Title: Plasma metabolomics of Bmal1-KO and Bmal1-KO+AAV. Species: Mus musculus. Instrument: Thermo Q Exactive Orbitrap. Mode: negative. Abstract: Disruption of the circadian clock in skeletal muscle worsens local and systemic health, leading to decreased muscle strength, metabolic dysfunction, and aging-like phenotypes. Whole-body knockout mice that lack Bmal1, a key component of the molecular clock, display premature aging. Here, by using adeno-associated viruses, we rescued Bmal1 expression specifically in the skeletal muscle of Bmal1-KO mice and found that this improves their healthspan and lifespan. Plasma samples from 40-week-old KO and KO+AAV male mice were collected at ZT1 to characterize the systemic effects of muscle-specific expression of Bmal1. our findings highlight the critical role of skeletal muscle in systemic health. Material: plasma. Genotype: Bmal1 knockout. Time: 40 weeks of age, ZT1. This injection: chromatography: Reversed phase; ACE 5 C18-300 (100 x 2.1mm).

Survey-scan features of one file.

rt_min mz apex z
1.50 191.019 1.4e5 -
1.50 381.045 1.3e5 -
1.50 155.009 1.1e5 -
1.50 372.023 9.8e4 -
1.50 278.124 3.7e5 1
1.50 256.130 2.2e5 1
1.50 199.036 1.6e5 -
1.50 261.109 1.4e5 -
1.50 143.046 1.3e5 -
1.50 274.140 3.1e5 1
1.50 144.030 2.1e5 -
1.50 211.072 1.8e5 -
1.51 254.114 6.2e5 1
1.51 240.098 5.9e5 1
1.51 208.064 2.7e5 -
1.51 220.939 2.3e5 -
1.51 276.031 2.0e5 -
1.51 169.017 1.7e5 -
1.51 269.076 1.4e5 -
1.51 217.082 1.4e5 -
1.51 351.058 1.3e5 -
1.51 231.098 1.0e5 -
1.51 342.073 4.1e5 -
1.51 157.025 3.5e5 -
1.51 417.126 2.3e5 1
1.51 272.125 1.6e5 -
1.51 100.040 1.6e5 -
1.51 207.999 1.6e5 -
1.51 255.062 1.2e5 -
1.51 188.092 1.1e5 -
1.51 203.067 8.0e5 1
1.51 220.028 7.2e5 1
1.51 328.106 3.7e5 1
1.52 394.128 6.7e5 1
1.52 164.039 1.4e5 -
1.52 284.018 1.3e5 -
1.52 218.026 1.2e5 -
1.52 232.005 2.9e5 -
1.52 115.003 1.3e5 -
1.52 127.004 1.2e5 -
1.52 150.047 1.2e5 -
1.52 322.027 1.1e5 -
1.52 387.063 9.5e4 1
1.52 206.002 3.9e5 -
1.52 278.001 1.4e5 -
1.53 335.109 5.1e5 1
1.53 328.044 1.6e5 -
1.53 319.077 7.6e5 1
1.53 132.066 6.7e5 1
1.53 419.141 5.5e5 1
1.53 117.019 2.3e5 -
1.54 273.072 1.1e5 -
1.54 204.087 1.4e5 -
1.54 344.089 1.3e5 -
1.54 195.032 3.5e5 1
1.54 349.136 2.6e5 -
1.54 174.053 1.9e5 -
1.56 361.172 1.2e5 -
1.56 101.072 5.3e5 1
1.56 181.995 2.4e5 -
1.57 225.061 7.1e5 1
1.57 104.953 3.7e5 -
1.57 162.957 2.8e5 -
1.57 132.030 2.7e5 -
1.57 124.007 2.6e5 -
1.57 128.959 2.6e5 -
1.57 143.035 2.6e5 -
1.57 162.839 2.5e5 -
1.57 160.842 2.5e5 -
1.57 80.974 2.1e5 -
1.57 246.989 2.1e5 -
1.57 301.020 1.9e5 -
1.57 71.013 1.6e5 -
1.57 328.107 1.4e5 -
1.57 82.971 1.1e5 -
1.58 129.067 8.5e5 1
1.58 225.008 1.1e5 -
1.58 369.102 4.7e5 -
1.58 245.041 1.6e5 -
1.58 230.103 1.2e5 -
1.59 417.125 7.3e5 1
1.59 355.075 3.0e5 1
1.59 439.107 1.9e5 1
1.59 287.049 1.3e5 -
1.59 487.130 1.1e5 1
1.59 227.103 3.8e5 1
1.59 153.030 4.5e5 1
1.59 311.049 4.4e5 1
1.60 91.028 1.3e5 -
1.60 231.043 1.2e5 1
1.61 223.075 1.5e5 1
1.61 272.088 1.0e5 -
1.62 115.003 1.3e5 -
1.62 316.114 2.0e5 1
1.65 242.114 1.1e5 1
1.66 252.984 1.1e5 1
1.66 257.077 1.1e5 1
1.67 254.114 3.1e5 1
1.67 160.842 1.5e5 -
1.67 111.009 9.5e4 -
